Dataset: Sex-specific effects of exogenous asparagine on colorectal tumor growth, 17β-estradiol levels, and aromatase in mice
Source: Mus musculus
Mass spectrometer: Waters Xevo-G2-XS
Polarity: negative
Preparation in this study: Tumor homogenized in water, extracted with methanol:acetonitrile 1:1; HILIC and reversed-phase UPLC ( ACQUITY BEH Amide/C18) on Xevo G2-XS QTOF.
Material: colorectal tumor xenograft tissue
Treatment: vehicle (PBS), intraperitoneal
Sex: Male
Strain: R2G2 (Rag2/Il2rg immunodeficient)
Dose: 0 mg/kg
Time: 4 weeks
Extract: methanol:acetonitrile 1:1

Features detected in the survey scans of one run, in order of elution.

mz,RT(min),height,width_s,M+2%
192.032,1.94,1.8e3,26,-
982.704,1.94,1.1e3,3,-
902.588,1.94,2.4e3,11,-
928.588,1.94,1.8e3,6,-
956.687,1.94,1.5e3,8,-
915.574,1.94,1.2e3,4,-
945.589,1.94,1.2e3,3,-
998.639,1.94,1.1e3,3,-
696.642,1.94,9.8e2,7,-
859.623,1.95,3.5e3,6,-
904.604,1.95,3.2e3,13,-
895.595,1.95,1.9e3,4,-
899.589,1.95,1.6e3,4,-
465.288,1.95,1.1e3,7,-
1004.622,1.95,9.1e2,2,-
94.979,1.96,5.2e3,63,-
795.568,1.96,5.1e3,13,-
872.627,1.96,4.4e3,5,-
906.620,1.96,3.6e3,9,-
787.562,1.96,3.3e3,7,-
185.080,1.96,3.2e3,8,-
886.587,1.96,3.1e3,4,-
885.561,1.96,1.9e3,3,-
201.023,1.96,1.9e3,22,-
922.582,1.96,1.8e3,10,-
202.985,1.96,1.6e3,14,-
918.616,1.96,1.6e3,6,-
1002.655,1.96,9.6e2,3,-
1000.643,1.96,9.1e2,5,-
158.058,1.96,7.2e3,31,-
867.588,1.96,6.1e3,15,-
800.566,1.96,3.8e3,8,-
886.578,1.96,3.5e3,6,-
217.002,1.96,2.6e3,8,-
946.593,1.96,2.3e3,6,-
263.031,1.96,2.2e3,3,-
926.602,1.96,2.1e3,4,-
920.619,1.96,1.7e3,4,-
784.583,1.96,1.5e3,4,-
799.598,1.96,1.2e3,7,-
929.596,1.96,1.1e3,4,-
359.187,1.97,3.5e3,14,-
881.605,1.97,3.1e3,21,-
702.535,1.97,3.0e3,5,-
958.708,1.97,1.6e3,8,-
760.545,1.97,3.6e3,18,-
830.746,1.97,2.7e3,4,-
815.596,1.97,2.6e3,11,-
893.603,1.97,2.6e3,19,-
889.592,1.97,2.4e3,9,-
924.593,1.97,1.7e3,7,-
329.054,1.97,1.6e3,11,-
239.015,1.97,1.3e3,8,-
977.613,1.97,1.3e3,17,-
696.650,1.97,1.1e3,4,-
141.090,1.97,9.1e2,10,-
761.538,1.98,2.7e3,16,-
887.577,1.98,1.9e3,14,-
972.625,1.98,1.5e3,3,-
970.622,1.98,1.5e3,3,-
886.694,1.98,1.1e3,2,-
968.630,1.98,1.8e3,5,-
975.598,1.98,1.2e3,13,-
998.624,1.98,9.1e2,3,-
894.608,1.99,2.8e3,4,-
946.610,1.99,2.3e3,7,-
863.575,1.99,1.5e3,2,-
987.618,1.99,1.5e3,14,-
970.612,1.99,1.4e3,9,-
828.724,1.99,1.3e3,3,-
327.226,1.99,1.1e3,8,-
849.598,1.99,3.1e3,6,-
898.579,1.99,2.9e3,10,-
823.563,1.99,1.5e3,3,-
903.597,1.99,1.4e3,7,-
287.077,1.99,1.2e3,5,-
993.641,1.99,9.6e2,11,-
988.629,2.00,3.3e3,5,-
798.598,2.00,2.2e3,9,-
944.597,2.00,2.1e3,4,-
974.625,2.00,1.6e3,2,-
976.619,2.00,1.5e3,7,-
1012.634,2.00,1.2e3,2,-
935.608,2.00,1.0e3,4,-
960.596,2.00,6.9e3,8,-
988.622,2.00,3.1e3,9,-
862.575,2.00,3.1e3,2,-
986.608,2.00,2.4e3,10,-
984.596,2.00,2.1e3,11,-
948.612,2.00,2.0e3,9,-
797.586,2.00,1.8e3,10,-
975.615,2.00,1.4e3,7,-
951.637,2.00,1.1e3,3,-
919.615,2.00,9.0e2,1,-
958.584,2.01,1.2e3,5,-
171.063,2.01,1.2e3,13,-
844.708,2.01,1.1e3,6,-
860.693,2.01,1.1e3,4,-
247.020,2.01,9.0e2,4,-
990.639,2.01,2.3e3,12,-
713.992,2.01,1.9e3,24,-
968.644,2.01,1.7e3,6,-
978.629,2.01,1.3e3,4,-
737.992,2.01,1.0e3,5,-
982.603,2.01,9.9e2,3,-
971.611,2.01,9.9e2,3,-
1008.616,2.01,9.8e2,2,-
1032.617,2.01,9.0e2,5,-
266.148,2.01,8.9e2,4,-
900.594,2.02,2.6e3,10,-
922.608,2.02,2.4e3,13,-
920.593,2.02,2.1e3,15,-
893.609,2.02,2.1e3,3,-
263.034,2.02,2.1e3,2,-
950.600,2.02,1.9e3,3,-
895.614,2.02,1.7e3,2,-
930.671,2.02,1.4e3,8,-
313.164,2.02,1.1e3,18,-
116.932,2.02,9.8e2,3,-
965.629,2.03,7.4e3,12,-
989.627,2.03,1.9e3,11,-
915.611,2.03,1.8e3,9,-
1006.604,2.03,8.9e2,11,-
822.568,2.04,5.1e3,11,-
860.570,2.04,3.1e3,4,-
934.584,2.04,2.3e3,8,-
758.570,2.04,2.0e3,17,-
952.639,2.04,2.0e3,10,-
943.641,2.04,1.7e3,7,-
176.070,2.04,1.5e3,22,-
273.094,2.04,1.3e3,7,-
193.027,2.04,1.1e3,14,-
925.608,2.04,1.1e3,7,-
132.080,2.04,2.7e3,23,-
263.031,2.04,2.0e3,2,-
492.309,2.04,1.9e3,14,-
391.303,2.04,1.2e3,8,-
1038.806,2.04,9.4e2,14,-
266.151,2.04,9.4e2,3,-
815.566,2.05,3.3e3,3,-
862.588,2.05,2.9e3,2,-
229.071,2.05,2.2e3,5,-
195.086,2.05,2.1e3,9,-
129.054,2.05,1.5e3,14,-
784.584,2.05,1.4e3,5,-
1103.765,2.05,1.1e3,10,-
490.292,2.05,5.0e3,13,-
166.016,2.05,4.7e3,10,-
107.049,2.05,4.2e3,11,-
159.100,2.05,3.9e3,15,-
916.625,2.05,3.7e3,5,-
113.059,2.05,3.5e3,10,-
892.612,2.05,3.2e3,4,-
697.470,2.05,3.0e3,18,-
941.640,2.05,2.4e3,8,-
818.749,2.05,1.5e3,3,-
953.652,2.05,1.4e3,3,-
949.617,2.05,1.4e3,7,-
980.672,2.05,1.3e3,6,-
1104.773,2.05,1.3e3,16,-
955.663,2.05,1.2e3,5,-
417.319,2.05,1.1e3,9,-
973.625,2.05,9.6e2,5,-
914.611,2.06,3.4e3,14,-
836.593,2.06,3.2e3,5,-
285.096,2.06,2.9e3,9,-
888.609,2.06,2.8e3,4,-
942.640,2.06,2.7e3,12,-
188.018,2.06,2.6e3,16,-
315.106,2.06,2.3e3,8,-
935.588,2.06,1.4e3,18,-
497.163,2.06,1.1e3,9,-
696.493,2.06,1.0e3,13,-
809.572,2.06,9.8e2,2,-
848.593,2.06,6.7e3,26,-
124.005,2.06,3.9e3,11,-
802.846,2.06,3.7e3,6,-
804.866,2.06,3.2e3,9,-
297.065,2.06,2.9e3,9,-
756.569,2.06,2.8e3,2,-
882.601,2.06,2.7e3,2,-
918.652,2.06,1.7e3,6,-
835.586,2.06,1.5e3,3,-
284.267,2.06,1.3e3,7,-
181.037,2.06,1.2e3,11,-
814.564,2.07,7.4e3,13,-
177.031,2.07,3.0e3,9,-
886.601,2.07,2.9e3,3,-
896.596,2.07,2.9e3,8,-
954.669,2.07,2.1e3,5,-
353.197,2.07,1.0e3,22,-
478.291,2.07,9.8e2,11,-
249.078,2.07,9.0e2,5,-
814.560,2.07,7.5e3,5,-
206.022,2.07,3.0e3,12,-
808.588,2.07,2.5e3,6,-
924.625,2.07,2.0e3,6,-
893.618,2.07,1.8e3,2,-
926.614,2.07,1.8e3,15,76
899.581,2.07,1.7e3,14,-
